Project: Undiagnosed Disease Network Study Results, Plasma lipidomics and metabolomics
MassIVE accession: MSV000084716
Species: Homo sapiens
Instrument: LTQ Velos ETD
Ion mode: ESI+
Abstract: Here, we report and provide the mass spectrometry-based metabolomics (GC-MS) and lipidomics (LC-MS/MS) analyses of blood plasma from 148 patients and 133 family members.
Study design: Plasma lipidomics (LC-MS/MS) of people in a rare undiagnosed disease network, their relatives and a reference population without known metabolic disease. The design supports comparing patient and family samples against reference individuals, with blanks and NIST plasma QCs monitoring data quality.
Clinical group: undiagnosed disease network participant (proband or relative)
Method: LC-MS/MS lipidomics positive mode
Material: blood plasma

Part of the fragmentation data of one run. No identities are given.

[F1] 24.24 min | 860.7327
m/z | intensidad
387.2415 | 116
474.2735 | 523
492.2401 | 66
500.3895 | 75
502.3588 | 144
545.5065 | 130
547.5051 | 128
549.4584 | 80
561.4468 | 79
563.5134 | 210
564.4491 | 82
565.3995 | 334
573.4035 | 330
575.4876 | 143
579.4720 | 61
581.5065 | 70
587.4591 | 211
589.3909 | 93
605.3992 | 167
614.7430 | 61
615.4344 | 178
760.6396 | 135
782.6700 | 67
800.5590 | 297
801.5679 | 257
802.7106 | 114
804.5874 | 60
825.5020 | 999
828.6913 | 50
830.7164 | 140
831.5886 | 109
841.9861 | 59
842.7188 | 745
843.5936 | 621
851.2313 | 143
852.1707 | 96

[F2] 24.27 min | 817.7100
m/z | intensidad
184.0363 | 999
185.0412 | 236
186.0213 | 93
798.9038 | 39
799.6824 | 247

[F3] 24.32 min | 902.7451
m/z | intensidad
121.1011 | 54
138.0065 | 24
146.9813 | 65
147.1170 | 43
150.9676 | 28
159.1169 | 32
161.1312 | 24
184.0737 | 999
197.1369 | 30
223.9458 | 31
235.1524 | 25
311.2376 | 95
312.2341 | 32
313.2769 | 41
427.3049 | 24
502.1100 | 28
518.8952 | 32
571.4547 | 43
575.4409 | 32
578.8462 | 27
600.6103 | 48
645.4854 | 36
646.4954 | 39
658.4394 | 31
697.6473 | 43
719.6291 | 88
813.9869 | 36
843.6274 | 101
866.4694 | 36
902.7355 | 931

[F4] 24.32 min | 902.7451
m/z | intensidad
313.3377 | 66
491.3618 | 70
531.4158 | 52
549.5240 | 190
571.4266 | 57
572.4529 | 60
573.4811 | 66
575.5314 | 495
577.5566 | 53
585.4840 | 75
587.4211 | 235
593.5165 | 68
595.5114 | 55
601.5526 | 60
611.4273 | 619
613.5103 | 101
618.5519 | 56
619.5502 | 182
620.5473 | 90
623.7149 | 63
645.4520 | 215
646.5496 | 170
745.5522 | 73
769.6646 | 54
780.7020 | 67
809.6211 | 135
842.5768 | 213
843.5998 | 700
844.7299 | 143
849.6831 | 477
851.6426 | 506
867.6729 | 999
870.8192 | 61
883.7990 | 251
884.7374 | 829
885.7325 | 255

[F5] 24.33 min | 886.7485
m/z | intensidad
119.0850 | 300
135.0533 | 257
155.8277 | 308
236.2086 | 285
270.0578 | 260
492.3737 | 655
558.4014 | 235
587.4705 | 310
868.6194 | 999
869.6221 | 883

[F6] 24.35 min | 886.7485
m/z | intensidad
491.5836 | 39
492.3734 | 38
571.4552 | 23
573.4103 | 41
575.3997 | 28
587.5771 | 76
589.5107 | 28
591.4880 | 58
595.4649 | 35
599.5184 | 43
612.6118 | 23
613.5973 | 36
615.4722 | 57
786.6659 | 102
798.8387 | 21
826.6267 | 27
827.5009 | 34
828.6050 | 41
851.6352 | 999
854.8073 | 23
868.5224 | 415
869.6525 | 247

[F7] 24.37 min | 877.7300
m/z | intensidad
339.3072 | 47
439.3489 | 22
503.3574 | 33
505.3065 | 28
519.3401 | 30
521.3765 | 149
523.4850 | 24
537.4258 | 21
539.4211 | 103
541.3542 | 22
559.3939 | 51
575.4261 | 22
577.4356 | 105
593.5397 | 63
595.4023 | 999
596.4085 | 25
597.4475 | 184
599.4619 | 51
601.4948 | 45
603.4962 | 27
611.4791 | 50
613.4397 | 42
621.4385 | 83
623.4879 | 36
751.6064 | 27
765.5777 | 53
767.6254 | 26
779.5710 | 49
793.5337 | 33
807.5396 | 37
817.5560 | 32
818.5591 | 31
821.7256 | 28
837.6471 | 49
849.6552 | 23
859.6227 | 295

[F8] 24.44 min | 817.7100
m/z | intensidad
183.9529 | 999
184.9527 | 260
185.9393 | 88
799.6168 | 251

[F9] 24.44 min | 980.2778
m/z | intensidad
147.0656 | 362
149.0450 | 593
150.0446 | 61
167.0557 | 48
207.0326 | 271
208.0317 | 65
221.0847 | 904
222.0850 | 233
225.0433 | 388
226.0431 | 93
239.0954 | 207
240.0963 | 53
266.9997 | 198
268.0012 | 62
281.0512 | 999
282.0514 | 396
285.0092 | 194
286.0106 | 69
299.0615 | 419
300.0606 | 172
326.9638 | 93
327.9675 | 46
341.0183 | 884
342.0182 | 381
344.9762 | 100
345.9765 | 51
355.0701 | 651
356.0707 | 318
359.0282 | 368
360.0302 | 189
400.9861 | 127
401.9847 | 64
415.0375 | 349
416.0360 | 212
429.0895 | 161
430.0907 | 116

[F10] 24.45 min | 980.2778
m/z | intensidad
147.0658 | 317
149.0450 | 480
167.0558 | 33
207.0326 | 255
209.0124 | 27
221.0846 | 823
225.0431 | 360
239.0950 | 164
266.9993 | 197
281.0512 | 999
285.0098 | 192
295.1033 | 53
299.0620 | 430
324.9862 | 41
326.9662 | 143
341.0181 | 962
344.9770 | 92
355.0703 | 768
359.0288 | 431
400.9851 | 169
415.0370 | 417
418.9934 | 28
429.0884 | 213
460.9517 | 30
475.0046 | 79
489.0527 | 21

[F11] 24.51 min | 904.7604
m/z | intensidad
95.0851 | 20
125.0000 | 32
184.0735 | 999
621.4875 | 21
622.4942 | 24

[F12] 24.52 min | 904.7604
m/z | intensidad
184.0321 | 74
339.3701 | 40
491.4359 | 52
529.4597 | 45
547.5172 | 71
548.5650 | 58
549.5551 | 42
565.4482 | 42
573.5505 | 56
574.5601 | 40
575.5822 | 248
577.5233 | 62
587.4498 | 96
589.5151 | 131
593.5179 | 61
595.5032 | 63
597.4379 | 53
613.4246 | 318
615.4124 | 120
621.4215 | 333
622.5391 | 227
623.4563 | 82
625.5845 | 45
631.5280 | 41
647.5018 | 196
648.4521 | 109
649.5837 | 45
769.6483 | 84
844.6261 | 146
845.6807 | 111
851.7172 | 386
853.7092 | 450
869.6766 | 999
885.7560 | 211
886.7177 | 590
887.7423 | 183

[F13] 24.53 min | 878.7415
m/z | intensidad
95.0854 | 30
109.1011 | 28
121.1013 | 22
125.0000 | 28
135.1171 | 22
184.0736 | 893
285.2219 | 26
311.2365 | 18
519.4196 | 24
521.4364 | 18
537.4327 | 19
538.4350 | 19
539.4437 | 18
593.4570 | 44
594.4604 | 31
595.4731 | 39
596.4765 | 48
611.4676 | 18
621.4895 | 22
622.4949 | 21
878.7319 | 999

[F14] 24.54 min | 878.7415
m/z | intensidad
183.9821 | 271
313.1901 | 86
339.2387 | 100
341.2440 | 99
519.3441 | 187
520.3775 | 121
521.3649 | 177
522.3465 | 116
537.3486 | 150
539.3785 | 136
547.3884 | 169
548.4283 | 83
549.4089 | 127
565.4145 | 90
575.4668 | 234
576.4659 | 210
577.3748 | 124
578.4628 | 86
593.3896 | 990
594.3927 | 637
595.3960 | 999
596.3911 | 629
597.3961 | 215
598.3972 | 141
603.4496 | 94
621.3970 | 643
622.3986 | 487
623.4449 | 191
624.4474 | 125
637.4823 | 83
779.5608 | 84
780.5328 | 85
794.5833 | 82
819.6171 | 89
859.6157 | 415
860.6420 | 650

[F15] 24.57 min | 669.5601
m/z | intensidad
233.1282 | 29
243.1250 | 40
247.1310 | 27
257.1847 | 31
259.1652 | 30
273.1653 | 25
283.1799 | 32
287.1981 | 41
299.1851 | 39
301.1833 | 278
313.2822 | 39
327.2189 | 31
339.2103 | 38
341.1696 | 41
353.2660 | 37
355.2325 | 30
367.2926 | 159
369.2924 | 999
381.2352 | 93
393.2093 | 43
407.2729 | 55
421.3913 | 33
435.3332 | 48
437.3409 | 39
447.3153 | 35
449.4330 | 60
451.4196 | 29
461.3255 | 78
463.3199 | 42
475.3392 | 32
487.3566 | 26
501.3564 | 63
541.4250 | 35
555.5096 | 26
557.3980 | 28
651.5697 | 94

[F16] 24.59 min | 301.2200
m/z | intensidad
116.9922 | 46
121.0141 | 25
130.9604 | 25
132.9919 | 26
135.1220 | 41
144.9782 | 47
146.9498 | 26
159.0311 | 58
161.0437 | 25
173.0627 | 113
181.1027 | 27
183.0330 | 25
185.0024 | 37
187.0265 | 187
193.0656 | 32
197.1568 | 33
199.0046 | 87
201.1711 | 78
205.0144 | 35
207.0522 | 38
212.9856 | 37
215.1219 | 28
217.0630 | 36
219.1363 | 30
223.0742 | 30
227.0649 | 60
231.1079 | 36
237.1371 | 64
239.0486 | 32
241.1432 | 198
245.1659 | 55
255.1400 | 147
259.0950 | 101
265.1209 | 552
273.1705 | 45
283.1109 | 999

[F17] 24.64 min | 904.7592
m/z | intensidad
95.0854 | 28
109.1014 | 40
123.1169 | 23
124.9999 | 25
135.1173 | 22
184.0737 | 999
213.1637 | 22
311.2369 | 94
312.2408 | 34
313.2747 | 31
339.2894 | 29
547.4539 | 25
548.4595 | 20
621.4950 | 22
622.4881 | 31
647.5071 | 32
648.5148 | 21
904.7465 | 732

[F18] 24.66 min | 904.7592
m/z | intensidad
311.1281 | 89
339.2022 | 52
467.3648 | 82
491.3427 | 72
493.3730 | 68
547.4261 | 103
548.4229 | 49
573.3504 | 84
575.4432 | 215
576.4307 | 113
577.4185 | 339
587.4536 | 338
589.4227 | 74
595.5153 | 63
597.4275 | 57
611.3785 | 50
613.3921 | 574
615.4694 | 56
621.4028 | 368
622.4399 | 222
623.3778 | 144
624.3817 | 55
631.4399 | 55
647.3912 | 431
648.4011 | 234
649.4664 | 116
650.3790 | 69
811.6871 | 50
844.5829 | 117
845.5626 | 61
851.6221 | 417
853.5774 | 670
869.5356 | 999
885.6585 | 212
886.6424 | 792
887.6237 | 78

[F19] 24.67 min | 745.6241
m/z | intensidad
183.9742 | 60
311.2964 | 149
312.2329 | 62
337.2807 | 56
369.2083 | 55
415.3753 | 63
463.3437 | 77
474.4180 | 60
475.3473 | 205
479.3336 | 72
488.3189 | 71
489.3298 | 208
490.4598 | 64
491.2393 | 96
493.3076 | 67
515.2905 | 61
573.5315 | 51
600.5293 | 70
604.4197 | 126
639.6751 | 52
657.4065 | 55
667.4556 | 93
684.7664 | 55
685.5043 | 411
686.4966 | 49
687.4056 | 83
699.6641 | 67
703.5440 | 106
709.6296 | 80
710.6465 | 60
713.5806 | 111
715.4155 | 109
717.5091 | 73
726.6397 | 362
727.5683 | 999
728.5810 | 413

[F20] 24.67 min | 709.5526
m/z | intensidad
323.1987 | 147
341.2092 | 870
342.2126 | 22
709.5535 | 999

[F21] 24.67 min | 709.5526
m/z | intensidad
323.1207 | 153
341.1368 | 999

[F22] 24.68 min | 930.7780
m/z | intensidad
91.0547 | 32
95.0854 | 46
104.1060 | 23
109.1014 | 43
121.1008 | 39
123.1172 | 22
124.9999 | 28
135.1166 | 24
146.9809 | 21
163.1460 | 20
181.0292 | 21
184.0735 | 999
339.2901 | 24
469.2076 | 21
556.3412 | 25
599.8599 | 21
602.2662 | 27
725.6489 | 24
797.5844 | 35
871.5817 | 27
911.6667 | 215
912.6599 | 99
923.9150 | 21

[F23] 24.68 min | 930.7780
m/z | intensidad
339.3011 | 44
491.4171 | 38
493.3885 | 59
573.5404 | 36
575.4786 | 46
577.5119 | 60
595.4781 | 66
597.5778 | 41
599.5551 | 38
601.5435 | 105
603.5056 | 157
611.5530 | 46
613.5725 | 381
615.6100 | 111
617.5671 | 42
639.3997 | 69
647.4709 | 99
648.4451 | 40
649.5687 | 41
673.5221 | 55
674.4666 | 35
675.5232 | 52
755.6155 | 58
773.6641 | 41
795.6422 | 62
797.6920 | 43
853.8720 | 46
870.7044 | 125
871.6179 | 121
872.7000 | 44
877.6895 | 459
879.7851 | 597
895.6529 | 999
911.6615 | 270
912.7075 | 787
913.7513 | 109

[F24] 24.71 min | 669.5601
m/z | intensidad
161.0582 | 22
203.1420 | 21
233.1979 | 22
243.1908 | 45
257.2296 | 23
259.2308 | 22
273.2328 | 28
283.3087 | 23
287.2402 | 35
299.2851 | 33
301.1922 | 276
313.3378 | 21
367.3175 | 138
369.3408 | 999
381.2543 | 47
393.2495 | 29
407.2896 | 34
435.3248 | 30
449.3777 | 25
461.3344 | 44
475.3864 | 23
487.4140 | 22
501.4285 | 39
650.6918 | 57
651.6295 | 251

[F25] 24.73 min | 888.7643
m/z | intensidad
556.3337 | 34
573.3448 | 87
574.4347 | 61
575.4677 | 80
577.4263 | 52
578.4151 | 71
579.5651 | 48
587.4628 | 30
588.4399 | 66
589.4151 | 156
590.3984 | 35
591.4187 | 75
592.4427 | 64
593.4357 | 168
597.4381 | 42
601.3254 | 69
603.4113 | 38
605.3983 | 46
607.4090 | 128
613.4537 | 36
614.3929 | 102
615.3513 | 169
617.4117 | 28
631.4861 | 54
633.4254 | 98
747.4709 | 31
789.7780 | 54
790.6140 | 56
828.4919 | 88
829.4693 | 125
830.6335 | 93
852.7437 | 72
853.6162 | 999
869.6769 | 176
870.7028 | 444
871.6074 | 378

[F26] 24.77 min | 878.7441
m/z | intensidad
183.9395 | 29
339.2299 | 70
505.4113 | 44
521.3632 | 50
523.4172 | 116
525.4293 | 28
541.4445 | 59
549.5018 | 48
551.4830 | 38
552.4863 | 36
557.4281 | 28
561.5244 | 34
575.5034 | 31
577.4917 | 33
579.5341 | 53
587.4653 | 40
588.4518 | 47
595.4577 | 165
596.6189 | 62
597.4710 | 999
599.4623 | 175
601.5790 | 31
603.5090 | 41
613.4551 | 64
615.4762 | 44
622.5056 | 56
623.4963 | 208
625.4902 | 87
753.5951 | 56
767.6198 | 85
781.7005 | 84
795.6379 | 52
809.6532 | 36
828.6390 | 27
860.8365 | 57
861.7213 | 375

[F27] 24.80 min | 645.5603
m/z | intensidad
259.2096 | 63
275.1814 | 69
277.1813 | 875
301.3019 | 87
315.3087 | 66
317.2882 | 109
329.2782 | 67
341.2984 | 77
343.2189 | 140
355.2962 | 74
357.2251 | 368
365.2732 | 90
367.3051 | 253
369.3073 | 999
371.2826 | 66
383.2822 | 198
385.2651 | 100
395.3854 | 97
397.3569 | 79
411.2758 | 80
423.3708 | 124
425.3602 | 143
437.3001 | 339
439.4134 | 77
451.3458 | 145
461.4759 | 93
463.3721 | 82
475.4745 | 81
477.3766 | 70
519.3513 | 79
533.4344 | 116
561.4216 | 71
575.4635 | 136
577.4897 | 84
589.4772 | 64
627.5401 | 385

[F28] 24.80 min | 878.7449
m/z | intensidad
95.0853 | 35
109.1010 | 21
121.1013 | 21
124.9999 | 34
131.0858 | 20
145.1015 | 21
159.1171 | 21
184.0735 | 999
257.1900 | 78
258.1935 | 25
283.2052 | 26
285.2215 | 49
286.2251 | 22
311.2368 | 50
339.2900 | 31
595.4736 | 29
613.4846 | 21
622.4950 | 29

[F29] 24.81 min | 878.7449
m/z | intensidad
184.0311 | 316
257.1712 | 145
285.1744 | 115
311.3150 | 199
313.2743 | 168
339.2693 | 183
467.3494 | 101
521.3913 | 171
547.3922 | 230
548.4490 | 136
549.4529 | 305
550.4578 | 317
551.4538 | 503
575.4736 | 295
576.4731 | 275
577.5561 | 268
578.4806 | 182
587.4072 | 504
593.3121 | 144
594.5131 | 106
595.4487 | 915
596.4449 | 756
597.4597 | 141
603.4897 | 244
604.5400 | 242
621.4102 | 772
622.4597 | 750
623.4335 | 294
624.4677 | 322
819.6212 | 282
825.5707 | 216
827.5612 | 260
843.6464 | 169
859.6635 | 507
860.6675 | 999
861.6656 | 245

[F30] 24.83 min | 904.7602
m/z | intensidad
93.0696 | 21
95.0851 | 35
109.1013 | 34
121.1010 | 31
125.0002 | 35
184.0736 | 999
285.2213 | 21
311.2375 | 102
312.2402 | 31
313.2743 | 26
575.4960 | 21
647.5066 | 27
648.4982 | 22
904.7474 | 596
